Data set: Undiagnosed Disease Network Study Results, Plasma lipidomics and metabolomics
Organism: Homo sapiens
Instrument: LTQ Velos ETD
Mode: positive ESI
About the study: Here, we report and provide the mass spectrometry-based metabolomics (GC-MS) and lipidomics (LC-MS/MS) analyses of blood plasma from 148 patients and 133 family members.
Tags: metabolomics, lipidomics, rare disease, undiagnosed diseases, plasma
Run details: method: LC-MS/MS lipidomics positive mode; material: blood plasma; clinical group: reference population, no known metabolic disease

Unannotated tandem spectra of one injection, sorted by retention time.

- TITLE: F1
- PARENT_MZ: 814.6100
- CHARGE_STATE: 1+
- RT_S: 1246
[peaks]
124.9994 Th / 5
184.0728 Th / 100
185.0764 Th / 39
186.0771 Th / 33
187.0805 Th / 5
673.5145 Th / 1

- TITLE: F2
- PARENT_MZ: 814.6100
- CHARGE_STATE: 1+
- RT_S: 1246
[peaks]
184.0854 Th / 100
185.0637 Th / 43
186.0991 Th / 35
187.0978 Th / 7
526.4811 Th / 2
527.5054 Th / 2
529.4023 Th / 1
673.5162 Th / 7
771.6206 Th / 8

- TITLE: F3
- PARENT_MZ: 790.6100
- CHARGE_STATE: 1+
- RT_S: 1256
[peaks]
124.9993 Th / 4
127.0036 Th / 1
184.0728 Th / 100
185.0763 Th / 42
186.0771 Th / 41
187.0805 Th / 10
188.0814 Th / 2

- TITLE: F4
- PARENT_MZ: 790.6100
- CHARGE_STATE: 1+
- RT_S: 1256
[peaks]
184.0811 Th / 100
185.0574 Th / 37
186.0632 Th / 39
187.0479 Th / 10
188.0805 Th / 2
527.5449 Th / 1

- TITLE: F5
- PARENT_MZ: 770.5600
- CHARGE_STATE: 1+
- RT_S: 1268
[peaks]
95.0849 Th / 7
109.1005 Th / 4
119.0851 Th / 5
146.9812 Th / 6
184.0728 Th / 100
185.0770 Th / 5
203.1790 Th / 6
204.1819 Th / 4
331.2804 Th / 4
341.3040 Th / 19
342.3075 Th / 29
343.3100 Th / 17
628.5355 Th / 7
629.5400 Th / 44

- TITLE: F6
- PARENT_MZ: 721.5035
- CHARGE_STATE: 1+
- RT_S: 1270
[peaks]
184.0728 Th / 100
185.0761 Th / 22
186.0774 Th / 11
195.9299 Th / 3
196.1761 Th / 2
273.0989 Th / 3
280.2988 Th / 19
317.8746 Th / 3
323.2805 Th / 3
383.6934 Th / 3
598.8103 Th / 3

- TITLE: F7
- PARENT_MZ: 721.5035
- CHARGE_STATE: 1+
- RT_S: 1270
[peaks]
184.0657 Th / 100
185.1186 Th / 30
186.1153 Th / 7
280.3116 Th / 10
283.3259 Th / 3
491.5734 Th / 4
574.4393 Th / 3
597.6500 Th / 9
606.8779 Th / 5
663.4932 Th / 6
677.9277 Th / 6
694.8469 Th / 5
703.7510 Th / 14
704.5974 Th / 5

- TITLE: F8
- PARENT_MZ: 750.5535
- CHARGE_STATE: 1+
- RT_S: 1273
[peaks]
184.0512 Th / 100
185.0392 Th / 22
186.1382 Th / 5
361.2983 Th / 2
364.2486 Th / 16
387.2687 Th / 5
390.3254 Th / 12
392.3928 Th / 6
609.6410 Th / 5
625.6003 Th / 33
626.5691 Th / 37
663.5461 Th / 4
707.6708 Th / 5
732.6176 Th / 6

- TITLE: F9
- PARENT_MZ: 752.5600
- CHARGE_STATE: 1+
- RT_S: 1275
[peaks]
363.3145 Th / 18
364.2994 Th / 7
390.3186 Th / 70
486.4194 Th / 1
611.6030 Th / 100
734.6599 Th / 13

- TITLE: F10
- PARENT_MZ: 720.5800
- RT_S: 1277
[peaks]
184.0664 Th / 100
185.0710 Th / 25
186.1575 Th / 10
478.4729 Th / 2
479.4965 Th / 5
480.4133 Th / 5
481.3872 Th / 1
660.7255 Th / 1

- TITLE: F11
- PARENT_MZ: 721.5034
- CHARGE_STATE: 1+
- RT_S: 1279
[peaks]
106.9778 Th / 2
174.8061 Th / 2
184.0728 Th / 100
185.0764 Th / 26
186.0769 Th / 20
187.0830 Th / 3
219.8445 Th / 2
276.9527 Th / 3
465.5706 Th / 2
508.5986 Th / 2
522.8233 Th / 2
690.3343 Th / 2
710.0120 Th / 2

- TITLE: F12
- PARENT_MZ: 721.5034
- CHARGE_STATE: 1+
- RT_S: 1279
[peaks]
184.0752 Th / 100
185.1012 Th / 31
186.0666 Th / 20
187.0259 Th / 4
480.4591 Th / 2
592.6348 Th / 2
597.6777 Th / 4
598.6756 Th / 11
663.4922 Th / 11
687.8243 Th / 2
703.8679 Th / 3
704.6789 Th / 2
705.6422 Th / 20
714.2364 Th / 3

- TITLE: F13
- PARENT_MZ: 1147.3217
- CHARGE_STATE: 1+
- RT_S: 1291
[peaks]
267.0145 Th / 12
355.2780 Th / 21
356.1688 Th / 37
356.9449 Th / 12
429.2148 Th / 11
431.6794 Th / 10
447.0282 Th / 14
503.2410 Th / 16
650.9511 Th / 11
801.4703 Th / 12
926.5699 Th / 9
1111.7576 Th / 15
1112.5205 Th / 21
1113.4066 Th / 100

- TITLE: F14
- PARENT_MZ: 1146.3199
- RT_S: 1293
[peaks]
281.0144 Th / 13
341.0183 Th / 17
354.9937 Th / 38
371.0094 Th / 34
429.0934 Th / 60
444.2821 Th / 13
503.2157 Th / 38
744.5917 Th / 31
811.6979 Th / 19
873.1827 Th / 18
1109.8666 Th / 17
1110.7974 Th / 54
1111.4622 Th / 100
1128.4344 Th / 17

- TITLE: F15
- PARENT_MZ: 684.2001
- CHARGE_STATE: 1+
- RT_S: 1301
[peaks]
149.0446 Th / 29
207.0321 Th / 8
221.0841 Th / 45
225.0426 Th / 28
239.0945 Th / 14
266.9986 Th / 9
281.0505 Th / 18
285.0090 Th / 19
299.0611 Th / 13
341.0173 Th / 100
355.0694 Th / 70
359.0277 Th / 74
400.9840 Th / 17
429.0879 Th / 40

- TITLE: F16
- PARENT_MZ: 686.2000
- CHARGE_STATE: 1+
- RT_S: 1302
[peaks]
149.0446 Th / 56
221.0840 Th / 66
225.0428 Th / 45
285.0088 Th / 26
341.0171 Th / 99
342.0175 Th / 56
343.0151 Th / 100
355.0693 Th / 57
356.0700 Th / 33
357.0672 Th / 62
359.0276 Th / 76
360.0279 Th / 41
361.0255 Th / 81
431.0861 Th / 42

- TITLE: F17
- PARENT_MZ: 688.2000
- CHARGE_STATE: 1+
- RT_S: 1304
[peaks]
149.0444 Th / 47
221.0836 Th / 45
223.0797 Th / 33
341.0166 Th / 38
342.0168 Th / 37
343.0143 Th / 100
344.0148 Th / 40
345.0126 Th / 38
357.0666 Th / 60
359.0315 Th / 30
360.0273 Th / 30
361.0248 Th / 76
362.0251 Th / 29
363.0222 Th / 31

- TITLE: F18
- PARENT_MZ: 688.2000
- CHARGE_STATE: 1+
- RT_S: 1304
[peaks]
342.1395 Th / 4
343.0595 Th / 11
344.0281 Th / 5
345.0577 Th / 6
355.0760 Th / 5
356.1243 Th / 6
357.1314 Th / 21
358.1039 Th / 10
359.0700 Th / 11
429.1236 Th / 16
430.1507 Th / 25
431.1181 Th / 100
432.1165 Th / 59
433.1129 Th / 86

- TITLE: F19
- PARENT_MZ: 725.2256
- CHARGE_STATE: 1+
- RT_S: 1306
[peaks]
163.9615 Th / 4
386.2726 Th / 5
412.2961 Th / 2
459.3198 Th / 2
561.6775 Th / 2
562.6018 Th / 2
583.5442 Th / 2
584.5707 Th / 2
601.5663 Th / 5
602.5656 Th / 3
681.5289 Th / 100
682.5777 Th / 49
706.6434 Th / 2
707.5290 Th / 2

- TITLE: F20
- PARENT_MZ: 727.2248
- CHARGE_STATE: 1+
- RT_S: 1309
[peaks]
265.2056 Th / 5
386.2531 Th / 4
387.3261 Th / 7
388.4649 Th / 4
546.7459 Th / 4
556.8000 Th / 5
569.5840 Th / 4
602.6889 Th / 4
653.2902 Th / 5
667.5192 Th / 6
682.6827 Th / 10
683.5581 Th / 100
684.6064 Th / 30
709.5033 Th / 32

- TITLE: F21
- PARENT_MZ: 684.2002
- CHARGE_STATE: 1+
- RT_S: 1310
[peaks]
149.0445 Th / 30
207.0317 Th / 10
221.0838 Th / 43
225.0423 Th / 28
239.0942 Th / 14
266.9985 Th / 8
281.0502 Th / 18
285.0086 Th / 19
299.0609 Th / 13
341.0168 Th / 100
355.0690 Th / 69
359.0273 Th / 74
400.9836 Th / 16
429.0874 Th / 40

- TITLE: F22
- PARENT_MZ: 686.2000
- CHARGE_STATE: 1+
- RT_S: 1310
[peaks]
149.0444 Th / 48
221.0836 Th / 65
223.0799 Th / 26
225.0424 Th / 41
341.0162 Th / 87
342.0172 Th / 53
343.0148 Th / 100
355.0687 Th / 62
356.0688 Th / 33
357.0663 Th / 62
359.0273 Th / 75
360.0272 Th / 36
361.0249 Th / 74
431.0857 Th / 51

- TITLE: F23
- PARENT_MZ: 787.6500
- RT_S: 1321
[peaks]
184.0657 Th / 100
185.0481 Th / 23
186.1495 Th / 6
766.7071 Th / 2
768.8589 Th / 4
769.8412 Th / 18

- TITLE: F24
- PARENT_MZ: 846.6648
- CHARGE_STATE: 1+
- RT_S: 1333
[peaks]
661.5833 Th / 37
663.6349 Th / 2
690.2566 Th / 1
703.9813 Th / 1
705.6608 Th / 2
787.5836 Th / 20
788.6187 Th / 100
816.5004 Th / 9
817.3271 Th / 1
829.5375 Th / 1
833.6685 Th / 1

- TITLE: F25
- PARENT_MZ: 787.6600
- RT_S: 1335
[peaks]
184.0446 Th / 100
185.0654 Th / 23
186.0956 Th / 9
729.7355 Th / 2
768.7631 Th / 1
769.8538 Th / 21

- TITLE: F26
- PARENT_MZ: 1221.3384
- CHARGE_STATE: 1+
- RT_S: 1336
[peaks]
355.0700 Th / 21
429.1796 Th / 10
431.2148 Th / 11
503.0634 Th / 9
505.0484 Th / 8
785.7628 Th / 6
788.5048 Th / 7
817.7008 Th / 100
830.7691 Th / 66
909.2560 Th / 11
922.1212 Th / 20
1186.2534 Th / 17
1187.3401 Th / 72
1193.2751 Th / 6

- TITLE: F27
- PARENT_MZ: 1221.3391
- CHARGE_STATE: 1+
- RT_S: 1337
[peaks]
341.1692 Th / 8
355.0773 Th / 18
356.1290 Th / 20
429.2206 Th / 26
503.1479 Th / 15
767.5929 Th / 10
785.4910 Th / 9
786.9318 Th / 9
811.8242 Th / 20
815.7876 Th / 8
1010.9542 Th / 11
1078.4407 Th / 7
1185.0298 Th / 22
1186.3552 Th / 100

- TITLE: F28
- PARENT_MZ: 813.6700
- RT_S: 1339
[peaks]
184.0996 Th / 100
185.0749 Th / 23
186.1111 Th / 6
753.7496 Th / 2
794.7881 Th / 10
795.9041 Th / 17

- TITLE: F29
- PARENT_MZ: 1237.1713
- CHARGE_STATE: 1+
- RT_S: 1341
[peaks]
831.0396 Th / 12
832.0347 Th / 18
832.8965 Th / 8
924.5848 Th / 7
1101.1837 Th / 23
1115.2544 Th / 20
1130.2410 Th / 11
1131.2482 Th / 45
1189.1630 Th / 100
1203.3784 Th / 35
1204.7225 Th / 11
1205.3860 Th / 14
1220.6038 Th / 15
1221.2516 Th / 42

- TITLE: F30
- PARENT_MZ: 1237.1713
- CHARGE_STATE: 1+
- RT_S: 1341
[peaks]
830.9372 Th / 28
831.8444 Th / 24
922.8539 Th / 7
935.9169 Th / 5
1100.0551 Th / 28
1113.3470 Th / 7
1114.1947 Th / 24
1129.3099 Th / 16
1130.0980 Th / 54
1188.0520 Th / 100
1202.0591 Th / 43
1204.0642 Th / 25
1219.4866 Th / 25
1220.1345 Th / 46

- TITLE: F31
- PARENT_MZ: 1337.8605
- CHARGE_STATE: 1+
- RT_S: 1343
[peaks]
630.7277 Th / 57
789.6573 Th / 19
807.7141 Th / 34
833.7313 Th / 18
836.1857 Th / 20
971.6540 Th / 48
1116.9922 Th / 54
1134.8744 Th / 42
1176.1077 Th / 24
1249.5497 Th / 39
1250.1804 Th / 50
1278.2341 Th / 44
1319.4202 Th / 38
1320.0306 Th / 100

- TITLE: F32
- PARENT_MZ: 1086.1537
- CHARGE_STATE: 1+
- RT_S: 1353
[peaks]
965.0919 Th / 9
1053.1024 Th / 78
1053.8860 Th / 2
1068.5784 Th / 28
1069.2258 Th / 100
1069.8428 Th / 7

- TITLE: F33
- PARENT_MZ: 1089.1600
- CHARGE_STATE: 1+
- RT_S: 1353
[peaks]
967.2410 Th / 1
968.1080 Th / 5
1028.9144 Th / 1
1029.8070 Th / 1
1054.3186 Th / 2
1056.1104 Th / 81
1056.9662 Th / 1
1070.3538 Th / 2
1071.5770 Th / 33
1072.2180 Th / 100
1073.1936 Th / 2
1074.2578 Th / 1

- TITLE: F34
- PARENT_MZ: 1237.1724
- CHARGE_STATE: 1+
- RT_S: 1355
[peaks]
832.5184 Th / 10
838.5466 Th / 18
847.9570 Th / 9
1101.2185 Th / 14
1115.0348 Th / 33
1131.2473 Th / 8
1189.2218 Th / 100
1189.8666 Th / 8
1203.0681 Th / 20
1204.0521 Th / 23
1205.2504 Th / 65
1220.2563 Th / 14
1221.2751 Th / 89
1222.0767 Th / 7

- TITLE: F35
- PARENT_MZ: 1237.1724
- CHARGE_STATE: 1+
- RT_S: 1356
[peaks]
640.4805 Th / 4
761.6496 Th / 5
822.8265 Th / 7
846.4666 Th / 7
942.7286 Th / 5
1100.0563 Th / 33
1114.1913 Th / 26
1132.1670 Th / 4
1188.1228 Th / 100
1189.0526 Th / 5
1202.2957 Th / 23
1204.1221 Th / 99
1218.9274 Th / 14
1220.1299 Th / 84

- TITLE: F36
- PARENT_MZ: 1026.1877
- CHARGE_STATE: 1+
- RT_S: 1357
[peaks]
147.0654 Th / 18
149.0445 Th / 73
221.0837 Th / 51
225.0420 Th / 18
281.0504 Th / 17
400.9832 Th / 23
460.9502 Th / 35
534.9692 Th / 34
594.9349 Th / 50
608.9851 Th / 14
654.9011 Th / 26
668.9534 Th / 19
728.9211 Th / 100
742.9725 Th / 19

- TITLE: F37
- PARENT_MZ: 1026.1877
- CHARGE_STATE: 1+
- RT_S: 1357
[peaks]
831.1747 Th / 1
905.1685 Th / 15
919.3897 Th / 1
938.0135 Th / 1
991.6700 Th / 1
993.2148 Th / 100
993.9127 Th / 2
1008.5822 Th / 5
1009.2889 Th / 21

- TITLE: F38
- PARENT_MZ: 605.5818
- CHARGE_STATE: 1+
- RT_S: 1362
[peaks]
299.2992 Th / 58
300.3102 Th / 2
346.3920 Th / 44
569.7402 Th / 4
570.6519 Th / 56
586.6501 Th / 3
588.5833 Th / 100

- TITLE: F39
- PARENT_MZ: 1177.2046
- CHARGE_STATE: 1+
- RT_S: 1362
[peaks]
792.4489 Th / 11
967.2573 Th / 8
1040.1874 Th / 6
1041.1785 Th / 51
1054.6045 Th / 7
1055.2550 Th / 16
1129.1146 Th / 71
1129.8348 Th / 6
1142.7267 Th / 43
1143.3799 Th / 100
1144.3750 Th / 6
1145.2725 Th / 20
1160.5704 Th / 24
1161.2639 Th / 75

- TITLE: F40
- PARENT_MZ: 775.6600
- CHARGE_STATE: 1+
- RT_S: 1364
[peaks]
184.0690 Th / 100
185.0497 Th / 23
186.0605 Th / 5
650.6757 Th / 1
756.1379 Th / 1
756.7471 Th / 10
757.7231 Th / 11

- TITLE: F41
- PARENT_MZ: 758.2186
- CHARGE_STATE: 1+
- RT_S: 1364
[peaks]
147.0655 Th / 16
149.0447 Th / 63
184.0731 Th / 13
221.0842 Th / 51
225.0426 Th / 28
239.0945 Th / 15
281.0506 Th / 100
299.0612 Th / 68
341.0174 Th / 70
344.9759 Th / 16
355.0695 Th / 46
359.0278 Th / 50
415.0360 Th / 57
429.0881 Th / 16

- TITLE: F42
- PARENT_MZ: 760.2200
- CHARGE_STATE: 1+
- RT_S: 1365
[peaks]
149.0447 Th / 95
184.0731 Th / 36
221.0842 Th / 57
225.0427 Th / 38
281.0506 Th / 100
282.0511 Th / 38
283.0479 Th / 49
299.0612 Th / 71
301.0584 Th / 35
341.0173 Th / 58
343.0154 Th / 46
359.0278 Th / 43
361.0257 Th / 36
417.0344 Th / 44

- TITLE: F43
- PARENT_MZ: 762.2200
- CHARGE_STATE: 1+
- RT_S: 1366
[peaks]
149.0444 Th / 100
184.0726 Th / 50
221.0835 Th / 50
223.0800 Th / 38
281.0501 Th / 73
282.0508 Th / 58
283.0472 Th / 89
294.3144 Th / 49
299.0605 Th / 55
301.0576 Th / 69
343.0141 Th / 72
357.0665 Th / 45
361.0253 Th / 52
417.0334 Th / 54

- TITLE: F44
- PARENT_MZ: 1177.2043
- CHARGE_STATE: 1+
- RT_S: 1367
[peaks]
952.0476 Th / 4
966.0659 Th / 14
1039.1996 Th / 7
1040.1619 Th / 45
1054.1339 Th / 9
1069.3557 Th / 2
1070.2151 Th / 10
1127.0553 Th / 5
1128.1366 Th / 72
1142.0717 Th / 100
1143.3812 Th / 4
1144.2146 Th / 17
1159.4429 Th / 5
1160.1593 Th / 13

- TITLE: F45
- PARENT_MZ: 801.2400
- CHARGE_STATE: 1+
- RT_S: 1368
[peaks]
184.1137 Th / 100
185.1126 Th / 14
186.1345 Th / 2
741.8206 Th / 1
770.9976 Th / 1
782.7737 Th / 21
783.7495 Th / 4

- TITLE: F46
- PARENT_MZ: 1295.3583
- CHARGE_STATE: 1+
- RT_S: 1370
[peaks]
341.2169 Th / 10
355.1011 Th / 24
356.0574 Th / 12
357.2145 Th / 7
429.1606 Th / 18
430.1663 Th / 14
431.2164 Th / 18
445.1433 Th / 9
503.0897 Th / 26
504.1465 Th / 7
578.2887 Th / 9
1238.5651 Th / 8
1260.1013 Th / 24
1261.2493 Th / 100

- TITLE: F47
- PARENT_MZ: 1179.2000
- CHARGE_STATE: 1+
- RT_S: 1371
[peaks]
793.0914 Th / 5
871.7015 Th / 4
968.2084 Th / 4
1041.4304 Th / 9
1042.1851 Th / 39
1055.3353 Th / 4
1056.3606 Th / 7
1072.3768 Th / 8
1130.1881 Th / 50
1143.3992 Th / 13
1144.3665 Th / 100
1146.3829 Th / 13
1161.4225 Th / 7
1162.3262 Th / 16

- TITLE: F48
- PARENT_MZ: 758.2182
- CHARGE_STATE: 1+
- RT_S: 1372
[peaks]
147.0652 Th / 17
149.0444 Th / 61
221.0836 Th / 48
225.0423 Th / 28
239.0941 Th / 18
281.0500 Th / 100
285.0085 Th / 10
299.0606 Th / 68
341.0167 Th / 71
344.9751 Th / 14
355.0688 Th / 53
359.0271 Th / 54
415.0353 Th / 58
429.0872 Th / 18

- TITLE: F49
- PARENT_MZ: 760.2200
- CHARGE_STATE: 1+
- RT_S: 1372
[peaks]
149.0444 Th / 88
221.0837 Th / 51
225.0423 Th / 34
281.0500 Th / 100
282.0500 Th / 36
283.0472 Th / 44
299.0610 Th / 66
301.0576 Th / 32
341.0168 Th / 50
343.0151 Th / 43
359.0274 Th / 39
361.0249 Th / 35
415.0352 Th / 28
417.0334 Th / 46

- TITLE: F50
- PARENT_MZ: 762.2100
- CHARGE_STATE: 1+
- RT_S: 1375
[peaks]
146.9812 Th / 15
149.0445 Th / 14
184.0727 Th / 57
281.0500 Th / 10
282.0497 Th / 7
283.0468 Th / 12
294.3140 Th / 12
299.0618 Th / 8
301.0571 Th / 11
343.0139 Th / 11
357.0675 Th / 6
361.0257 Th / 8
417.0328 Th / 9
638.5825 Th / 100

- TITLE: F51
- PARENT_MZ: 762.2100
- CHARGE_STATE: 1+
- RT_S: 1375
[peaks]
184.1157 Th / 6
281.0371 Th / 8
282.1698 Th / 6
283.0862 Th / 13
284.1601 Th / 4
285.0686 Th / 3
431.1586 Th / 10
432.2037 Th / 4
433.1719 Th / 6
504.1951 Th / 6
505.1902 Th / 14
506.2216 Th / 9
507.2508 Th / 15
638.6924 Th / 100

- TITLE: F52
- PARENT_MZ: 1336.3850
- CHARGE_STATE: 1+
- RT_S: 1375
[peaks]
297.1324 Th / 21
628.7460 Th / 19
738.8287 Th / 21
808.5105 Th / 36
821.8683 Th / 45
1020.7266 Th / 28
1067.7750 Th / 21
1099.9119 Th / 21
1112.1295 Th / 26
1137.0880 Th / 25
1174.0717 Th / 24
1175.2103 Th / 62
1249.2770 Th / 100
1319.3363 Th / 29

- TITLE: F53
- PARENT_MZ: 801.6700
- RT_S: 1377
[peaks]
184.0371 Th / 100
185.0470 Th / 16
186.0517 Th / 4
782.8001 Th / 10
783.7784 Th / 9

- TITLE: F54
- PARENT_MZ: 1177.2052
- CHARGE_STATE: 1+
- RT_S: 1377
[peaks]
801.7208 Th / 6
1039.1797 Th / 7
1040.1484 Th / 10
1041.0602 Th / 25
1055.1631 Th / 9
1071.0138 Th / 19
1118.4286 Th / 12
1129.1024 Th / 43
1142.0237 Th / 7
1143.1953 Th / 48
1145.1494 Th / 20
1158.9701 Th / 6
1160.5327 Th / 29
1161.2795 Th / 100

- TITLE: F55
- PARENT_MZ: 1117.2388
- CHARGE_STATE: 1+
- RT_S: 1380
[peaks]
184.0648 Th / 7
204.9293 Th / 5
229.0964 Th / 5
250.2531 Th / 8
260.8081 Th / 5
262.2518 Th / 100
263.2551 Th / 50
264.2696 Th / 8
280.2617 Th / 12
613.5985 Th / 6
631.6213 Th / 11
668.6414 Th / 5
717.5519 Th / 6
912.0698 Th / 5

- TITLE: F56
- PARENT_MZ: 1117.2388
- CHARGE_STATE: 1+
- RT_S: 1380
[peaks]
612.8207 Th / 23
613.6888 Th / 44
630.6674 Th / 30
631.6600 Th / 67
955.7011 Th / 51
981.1212 Th / 25
994.2144 Th / 29
995.1938 Th / 100
1010.4061 Th / 20
1011.1334 Th / 97
1069.1942 Th / 66
1083.1646 Th / 32
1085.3093 Th / 25
1101.0723 Th / 97

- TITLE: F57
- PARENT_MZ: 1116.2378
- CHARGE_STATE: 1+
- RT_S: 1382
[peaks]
136.8445 Th / 4
250.2520 Th / 8
262.2518 Th / 100
263.2550 Th / 10
264.2670 Th / 14
280.2624 Th / 10
291.7360 Th / 4
552.4355 Th / 4
614.6334 Th / 4
619.4875 Th / 5
630.6229 Th / 9
637.4509 Th / 4
649.5598 Th / 4
729.9161 Th / 5

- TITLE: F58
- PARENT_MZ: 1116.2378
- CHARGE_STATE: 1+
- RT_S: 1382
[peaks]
262.2763 Th / 29
612.7502 Th / 62
613.6560 Th / 28
630.6770 Th / 100
631.7806 Th / 34
792.8770 Th / 25
954.8665 Th / 43
955.8611 Th / 18
994.2563 Th / 72
1009.5690 Th / 21
1010.2577 Th / 80
1068.3358 Th / 50
1082.2800 Th / 17
1100.1531 Th / 70

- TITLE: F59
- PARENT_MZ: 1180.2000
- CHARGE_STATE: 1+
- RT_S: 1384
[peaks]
339.1836 Th / 32
703.4888 Th / 38
812.9795 Th / 37
822.6110 Th / 32
824.7540 Th / 45
946.8909 Th / 57
958.1545 Th / 39
1006.9274 Th / 79
1043.2040 Th / 33
1074.3469 Th / 39
1118.7423 Th / 37
1147.3021 Th / 42
1162.1051 Th / 100
1163.3722 Th / 53

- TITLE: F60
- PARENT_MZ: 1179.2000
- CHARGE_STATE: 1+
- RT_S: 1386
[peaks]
788.1448 Th / 100
795.4977 Th / 36
833.6490 Th / 40
839.6952 Th / 35
847.8317 Th / 26
899.7178 Th / 46
943.2090 Th / 43
974.8262 Th / 83
1090.5978 Th / 24
1113.9396 Th / 35
1130.2244 Th / 34
1146.3561 Th / 50
1161.5194 Th / 49
1162.3606 Th / 42

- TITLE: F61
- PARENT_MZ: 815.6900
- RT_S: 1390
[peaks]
184.0939 Th / 100
185.0730 Th / 26
186.0590 Th / 11
796.9276 Th / 2
797.7706 Th / 30

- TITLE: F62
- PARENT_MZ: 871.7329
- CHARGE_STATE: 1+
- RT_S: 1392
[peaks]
590.6544 Th / 2
633.5961 Th / 4
688.6259 Th / 100
689.7268 Th / 8
712.6842 Th / 4
777.7639 Th / 2
811.7601 Th / 7
812.6586 Th / 55
813.6923 Th / 18
835.9368 Th / 8
843.2465 Th / 2
852.8384 Th / 6
853.9086 Th / 14
862.7234 Th / 3

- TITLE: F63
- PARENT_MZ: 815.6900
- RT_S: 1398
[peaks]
184.0344 Th / 100
185.0435 Th / 30
186.0433 Th / 9
796.9221 Th / 1
797.6957 Th / 30
806.9162 Th / 2

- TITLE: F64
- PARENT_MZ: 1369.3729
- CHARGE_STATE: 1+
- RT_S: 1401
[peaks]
281.0690 Th / 7
355.0526 Th / 43
356.0753 Th / 12
429.1425 Th / 42
430.1229 Th / 21
431.0221 Th / 8
445.2628 Th / 12
503.2423 Th / 24
505.2460 Th / 19
577.2837 Th / 9
1319.1555 Th / 8
1333.9500 Th / 31
1334.6422 Th / 36
1335.3944 Th / 100

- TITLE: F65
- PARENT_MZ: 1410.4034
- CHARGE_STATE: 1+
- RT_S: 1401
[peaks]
643.4248 Th / 65
685.9553 Th / 30
809.0231 Th / 27
809.7734 Th / 61
810.8638 Th / 71
838.7318 Th / 14
862.6381 Th / 37
936.7214 Th / 28
1106.8672 Th / 42
1188.4478 Th / 60
1192.7196 Th / 63
1323.3153 Th / 100
1358.6320 Th / 62
1392.7297 Th / 29

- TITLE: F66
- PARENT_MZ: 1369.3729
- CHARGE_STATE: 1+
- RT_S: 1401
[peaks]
280.9882 Th / 8
282.1143 Th / 7
355.1951 Th / 27
356.1775 Th / 15
429.1265 Th / 25
430.0823 Th / 21
503.2258 Th / 14
504.2573 Th / 9
577.1465 Th / 9
1317.9058 Th / 9
1331.7113 Th / 7
1332.5515 Th / 8
1333.6655 Th / 39
1334.3508 Th / 100

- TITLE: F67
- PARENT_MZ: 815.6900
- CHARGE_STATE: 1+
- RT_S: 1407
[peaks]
184.1051 Th / 100
185.0692 Th / 27
186.0634 Th / 11
797.0556 Th / 3
797.7833 Th / 24

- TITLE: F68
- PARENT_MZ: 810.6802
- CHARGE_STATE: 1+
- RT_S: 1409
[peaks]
124.9994 Th / 3
146.9814 Th / 21
184.0728 Th / 100
262.2518 Th / 7
263.2556 Th / 5
264.2675 Th / 2
586.5923 Th / 3
587.5900 Th / 2
604.5995 Th / 2
605.6087 Th / 3
626.5819 Th / 84
627.5864 Th / 90
750.5751 Th / 35
751.5787 Th / 41

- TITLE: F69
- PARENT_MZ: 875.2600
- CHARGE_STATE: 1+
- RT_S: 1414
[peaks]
184.1354 Th / 53
491.3245 Th / 13
632.6707 Th / 17
735.1714 Th / 13
796.0463 Th / 13
801.7594 Th / 14
814.5312 Th / 16
815.8481 Th / 100
816.8541 Th / 59
836.7456 Th / 17
845.0608 Th / 23
845.8278 Th / 20
856.5077 Th / 13
857.8354 Th / 34

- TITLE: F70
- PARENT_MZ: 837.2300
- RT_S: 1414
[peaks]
146.9813 Th / 12
184.0733 Th / 3
221.0834 Th / 5
355.0680 Th / 4
356.0696 Th / 6
357.0667 Th / 10
358.0668 Th / 7
359.0651 Th / 3
652.5982 Th / 13
653.6016 Th / 98
654.6138 Th / 38
776.5908 Th / 7
777.5933 Th / 100
778.6051 Th / 54

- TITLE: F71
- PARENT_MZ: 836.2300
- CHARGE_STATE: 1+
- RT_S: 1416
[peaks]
149.0443 Th / 48
221.0836 Th / 49
223.0797 Th / 26
281.0499 Th / 36
283.0474 Th / 31
299.0606 Th / 26
301.0576 Th / 28
355.0684 Th / 47
356.0693 Th / 49
357.0662 Th / 94
358.0663 Th / 34
652.5986 Th / 100
653.6028 Th / 24
776.5919 Th / 35

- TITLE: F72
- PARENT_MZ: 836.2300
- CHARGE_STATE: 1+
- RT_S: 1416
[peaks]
281.0745 Th / 14
283.0688 Th / 18
355.0915 Th / 53
356.1366 Th / 45
357.1235 Th / 100
358.0973 Th / 37
359.0720 Th / 33
431.1559 Th / 12
505.1696 Th / 17
506.1741 Th / 10
507.1493 Th / 11
776.7026 Th / 98
777.7419 Th / 51
819.3145 Th / 16

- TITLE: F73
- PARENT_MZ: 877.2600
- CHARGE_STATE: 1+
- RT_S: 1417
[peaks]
184.0823 Th / 100
637.4768 Th / 25
650.5306 Th / 23
694.7684 Th / 29
780.6328 Th / 23
816.7485 Th / 26
817.7561 Th / 65
818.6980 Th / 57
837.7949 Th / 38
838.7117 Th / 25
840.5331 Th / 19
846.8805 Th / 20
848.2209 Th / 33
859.3544 Th / 40

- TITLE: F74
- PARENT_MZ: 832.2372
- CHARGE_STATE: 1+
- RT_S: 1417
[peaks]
147.0652 Th / 8
149.0444 Th / 31
221.0837 Th / 46
225.0423 Th / 16
239.0942 Th / 14
266.9980 Th / 10
281.0501 Th / 45
285.0085 Th / 20
299.0607 Th / 33
341.0168 Th / 25
355.0689 Th / 100
359.0273 Th / 19
400.9837 Th / 12
415.0353 Th / 24

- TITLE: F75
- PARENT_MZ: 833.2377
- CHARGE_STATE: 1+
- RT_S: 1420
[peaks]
149.0445 Th / 46
184.0727 Th / 100
221.0835 Th / 61
225.0422 Th / 26
239.0941 Th / 21
281.0501 Th / 53
283.0461 Th / 20
299.0605 Th / 40
341.0175 Th / 26
355.0689 Th / 88
356.0694 Th / 49
357.0661 Th / 59
415.0352 Th / 20
417.0333 Th / 18

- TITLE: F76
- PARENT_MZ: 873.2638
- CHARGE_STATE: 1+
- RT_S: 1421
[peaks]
377.1571 Th / 9
483.2202 Th / 7
685.5474 Th / 7
689.7078 Th / 17
690.8622 Th / 8
743.4036 Th / 7
788.9374 Th / 8
797.6652 Th / 8
812.8847 Th / 19
813.7318 Th / 100
814.7582 Th / 60
829.5445 Th / 8
855.2343 Th / 45
856.0543 Th / 25

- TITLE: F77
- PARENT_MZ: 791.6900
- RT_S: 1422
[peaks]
184.0449 Th / 100
185.0740 Th / 21
186.0695 Th / 5
666.6627 Th / 32
667.6717 Th / 34
731.6464 Th / 2
735.5741 Th / 3
772.7352 Th / 4
773.7584 Th / 9
774.7367 Th / 1
791.6962 Th / 29

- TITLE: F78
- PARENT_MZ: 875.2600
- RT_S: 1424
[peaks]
146.9816 Th / 14
184.0729 Th / 100
295.9615 Th / 5
468.2868 Th / 5
525.5688 Th / 5
542.3204 Th / 9
655.4008 Th / 5
669.6221 Th / 10
670.6236 Th / 7
691.5963 Th / 22
692.6136 Th / 7
795.6172 Th / 5
815.5898 Th / 78
816.5980 Th / 38

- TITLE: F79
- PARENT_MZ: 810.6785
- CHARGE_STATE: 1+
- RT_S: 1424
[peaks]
124.9994 Th / 3
146.9814 Th / 6
184.0727 Th / 100
185.0764 Th / 1
262.2514 Th / 3
264.2676 Th / 4
283.2614 Th / 1
389.3029 Th / 2
390.3072 Th / 2
391.3101 Th / 1
626.5809 Th / 18
627.5867 Th / 15
750.5728 Th / 7
751.5804 Th / 7

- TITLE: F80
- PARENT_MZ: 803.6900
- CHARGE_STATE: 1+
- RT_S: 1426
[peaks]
184.0605 Th / 100
185.0259 Th / 16
186.0199 Th / 3
784.7162 Th / 17
785.7134 Th / 8

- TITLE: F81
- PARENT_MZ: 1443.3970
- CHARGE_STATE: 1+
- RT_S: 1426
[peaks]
341.0365 Th / 6
355.1192 Th / 17
371.1961 Th / 5
373.0497 Th / 5
429.0961 Th / 32
430.1454 Th / 14
431.0824 Th / 11
503.0292 Th / 13
504.2346 Th / 10
577.0431 Th / 5
578.2638 Th / 5
1407.7330 Th / 20
1408.5110 Th / 22
1409.2654 Th / 100

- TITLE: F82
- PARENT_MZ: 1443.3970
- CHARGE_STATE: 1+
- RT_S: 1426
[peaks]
325.1003 Th / 10
341.1092 Th / 9
355.0228 Th / 26
356.0695 Th / 13
429.0505 Th / 41
430.1522 Th / 16
503.1274 Th / 16
504.0275 Th / 4
1282.2233 Th / 4
1354.9752 Th / 4
1390.8389 Th / 6
1392.1301 Th / 8
1406.7028 Th / 32
1408.0725 Th / 100

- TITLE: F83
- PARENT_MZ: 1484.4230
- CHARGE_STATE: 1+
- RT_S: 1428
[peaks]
522.4430 Th / 34
793.0023 Th / 53
1226.3276 Th / 24
1235.4059 Th / 39
1283.5011 Th / 100
1423.0015 Th / 71
1467.0526 Th / 30
1473.8226 Th / 10

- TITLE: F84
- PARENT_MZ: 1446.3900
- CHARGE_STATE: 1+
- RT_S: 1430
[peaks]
356.2071 Th / 15
429.2574 Th / 16
430.0617 Th / 28
431.1901 Th / 29
432.1634 Th / 10
504.1719 Th / 9
669.8596 Th / 8
823.8434 Th / 10
825.0232 Th / 13
1114.5153 Th / 8
1409.9308 Th / 47
1411.2667 Th / 100
1428.4226 Th / 13
1429.0405 Th / 11

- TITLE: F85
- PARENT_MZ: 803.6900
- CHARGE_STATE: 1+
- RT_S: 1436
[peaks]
184.0735 Th / 100
185.0564 Th / 15
186.1068 Th / 3
784.7823 Th / 9
785.8057 Th / 9

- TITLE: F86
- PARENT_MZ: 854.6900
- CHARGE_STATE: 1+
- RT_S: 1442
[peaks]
184.0225 Th / 100
185.1152 Th / 9
186.0655 Th / 3
567.4506 Th / 1
592.5881 Th / 1
671.7247 Th / 2
794.6287 Th / 7
795.6539 Th / 15
824.5269 Th / 2
836.8105 Th / 1
837.6325 Th / 1

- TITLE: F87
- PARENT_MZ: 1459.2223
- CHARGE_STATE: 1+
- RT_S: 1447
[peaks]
459.5322 Th / 31
659.9171 Th / 19
1101.5747 Th / 24
1218.0195 Th / 27
1235.0272 Th / 61
1248.9032 Th / 52
1254.1843 Th / 18
1263.1901 Th / 54
1323.0260 Th / 83
1337.2167 Th / 100
1371.7097 Th / 25
1411.1344 Th / 66
1425.2394 Th / 35
1427.1478 Th / 27

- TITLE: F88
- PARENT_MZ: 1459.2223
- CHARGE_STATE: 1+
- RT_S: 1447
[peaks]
1248.1608 Th / 13
1262.1658 Th / 7
1322.0627 Th / 31
1335.1343 Th / 20
1336.0873 Th / 100
1351.2570 Th / 14
1352.0897 Th / 43
1409.6296 Th / 16
1410.2600 Th / 29
1423.4613 Th / 7
1424.2329 Th / 33
1426.1483 Th / 15
1441.3169 Th / 11
1442.1401 Th / 13

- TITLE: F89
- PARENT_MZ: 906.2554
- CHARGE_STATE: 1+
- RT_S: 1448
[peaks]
149.0444 Th / 42
221.0838 Th / 68
225.0423 Th / 35
239.0941 Th / 20
266.9981 Th / 12
281.0502 Th / 49
285.0087 Th / 25
299.0608 Th / 34
341.0168 Th / 78
355.0690 Th / 100
359.0273 Th / 58
400.9835 Th / 19
415.0353 Th / 18
429.0872 Th / 31

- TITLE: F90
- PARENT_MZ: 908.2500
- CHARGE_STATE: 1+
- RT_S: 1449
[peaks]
149.0443 Th / 72
221.0836 Th / 96
225.0423 Th / 53
239.0940 Th / 29
281.0501 Th / 57
285.0085 Th / 33
299.0606 Th / 41
341.0163 Th / 77
342.0171 Th / 39
343.0146 Th / 39
355.0689 Th / 100
356.0697 Th / 43
357.0663 Th / 56
359.0271 Th / 63

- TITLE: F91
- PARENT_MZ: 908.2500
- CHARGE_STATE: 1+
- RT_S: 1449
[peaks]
267.0880 Th / 6
281.0598 Th / 13
283.0907 Th / 6
341.0640 Th / 22
342.0353 Th / 11
343.0545 Th / 14
355.1031 Th / 56
356.1157 Th / 28
357.1137 Th / 34
429.1283 Th / 100
430.1320 Th / 69
431.0989 Th / 90
505.1909 Th / 8
891.2693 Th / 16
